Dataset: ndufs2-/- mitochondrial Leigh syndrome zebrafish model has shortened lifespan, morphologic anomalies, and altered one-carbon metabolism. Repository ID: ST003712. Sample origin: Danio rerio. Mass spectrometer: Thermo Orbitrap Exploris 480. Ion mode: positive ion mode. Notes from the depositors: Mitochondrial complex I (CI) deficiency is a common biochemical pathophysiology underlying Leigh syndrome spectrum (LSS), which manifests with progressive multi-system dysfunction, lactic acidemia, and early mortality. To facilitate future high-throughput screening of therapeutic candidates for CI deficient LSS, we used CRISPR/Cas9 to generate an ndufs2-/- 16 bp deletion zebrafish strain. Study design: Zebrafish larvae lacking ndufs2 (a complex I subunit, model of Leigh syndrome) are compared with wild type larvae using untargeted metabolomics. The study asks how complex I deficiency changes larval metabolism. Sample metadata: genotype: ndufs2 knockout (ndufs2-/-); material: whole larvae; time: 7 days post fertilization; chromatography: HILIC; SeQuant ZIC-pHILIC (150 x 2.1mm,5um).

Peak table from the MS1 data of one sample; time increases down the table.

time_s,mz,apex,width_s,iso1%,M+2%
554,262.908,1.2e5,14,-,-
554,335.012,1.2e5,9,-,-
554,91.058,1.1e5,73,-,-
554,894.184,1.0e5,10,-,-
554,1033.987,8.0e4,9,-,-
555,303.048,6.4e5,11,-,-
555,484.278,3.6e5,14,-,-
555,1032.262,3.5e5,24,-,-
555,158.922,1.8e5,30,-,-
555,279.687,1.4e5,33,-,-
555,159.077,1.2e5,337,-,-
557,242.643,1.0e6,17,30,-
557,449.078,3.6e5,9,-,-
557,675.285,3.1e5,14,34,-
557,465.052,1.8e5,9,-,-
557,298.053,1.4e5,9,-,-
557,262.140,1.3e5,10,-,-
557,380.859,9.3e4,17,-,-
557,672.410,8.8e4,27,-,-
557,391.183,8.1e4,11,-,-
558,207.999,1.8e5,9,-,-
558,403.133,1.6e5,14,-,-
558,290.147,1.5e5,10,-,-
558,946.325,1.2e5,36,-,-
558,1027.804,9.7e4,13,-,-
560,186.017,1.4e6,10,-,-
560,315.081,1.1e6,16,10,-
560,198.028,7.3e5,9,-,-
560,888.382,3.6e5,11,-,-
560,462.130,2.4e5,10,-,-
560,142.948,2.2e5,26,-,-
560,178.993,1.5e5,9,-,-
560,88.039,1.5e5,16,-,-
560,278.881,1.4e5,23,-,-
560,331.055,1.2e5,16,-,-
560,391.129,1.1e5,7,-,-
560,485.281,7.8e4,16,-,-
561,584.090,1.9e6,6,24,-
561,627.001,2.8e5,9,-,-
561,114.067,2.8e5,11,-,-
561,305.099,2.2e5,13,-,-
561,346.042,1.9e5,9,-,-
561,362.016,1.0e5,7,-,-
561,234.078,8.9e4,20,-,-
561,194.967,7.7e4,7,-,-
563,287.088,1.9e6,10,10,-
563,605.019,3.9e5,9,21,-
563,611.027,3.8e5,9,-,-
563,276.156,3.3e5,11,-,-
563,176.140,2.9e5,21,-,-
563,442.966,2.6e5,9,-,-
563,708.083,9.8e4,7,-,-
563,145.097,8.2e4,31,-,-
564,324.060,1.6e6,10,9,-
564,589.045,1.2e6,9,16,-
564,333.094,8.9e5,10,11,-
564,426.992,8.6e5,9,-,-
564,809.013,3.6e5,7,-,-
564,445.140,2.6e5,9,-,-
564,364.066,2.5e5,10,-,-
564,574.129,2.1e5,10,-,-
564,97.028,1.1e5,10,-,-
564,165.114,1.1e5,33,-,-
564,194.103,1.0e5,17,-,-
564,340.082,9.6e4,29,-,-
564,758.223,8.6e4,36,-,-
564,202.065,7.9e4,7,-,-
565,422.037,1.1e6,10,11,-
565,283.020,7.9e5,9,-,-
565,268.133,4.9e5,32,-,-
565,665.040,2.7e5,9,-,-
565,945.573,2.6e5,16,-,-
565,329.110,2.4e5,10,-,-
565,97.029,2.3e5,10,-,-
565,204.045,1.3e5,26,-,-
565,567.063,1.3e5,9,-,-
565,227.067,1.1e5,7,-,-
565,307.033,9.2e4,7,-,-
565,772.276,8.9e4,31,-,-
565,650.899,7.8e4,23,-,-
567,98.984,7.1e5,9,-,-
567,436.139,5.9e5,11,-,-
567,538.085,5.2e5,9,-,-
567,912.007,4.7e5,9,-,-
567,1031.351,4.4e5,14,-,-
567,521.068,2.4e5,6,-,-
567,298.994,2.4e5,9,-,-
567,1033.987,2.1e5,7,-,-
567,725.928,1.7e5,20,-,-
568,278.064,1.6e6,9,-,-
568,127.039,1.4e6,9,-,-
568,207.006,1.4e6,9,-,-
568,261.038,1.2e6,9,-,-
568,243.027,1.1e6,10,-,-
568,1096.029,2.7e5,9,49,-
568,1074.061,2.5e5,7,-,-
568,418.129,2.5e5,10,-,-
568,811.986,2.0e5,7,-,-
568,109.029,1.8e5,10,-,-
568,649.932,1.7e5,11,-,-
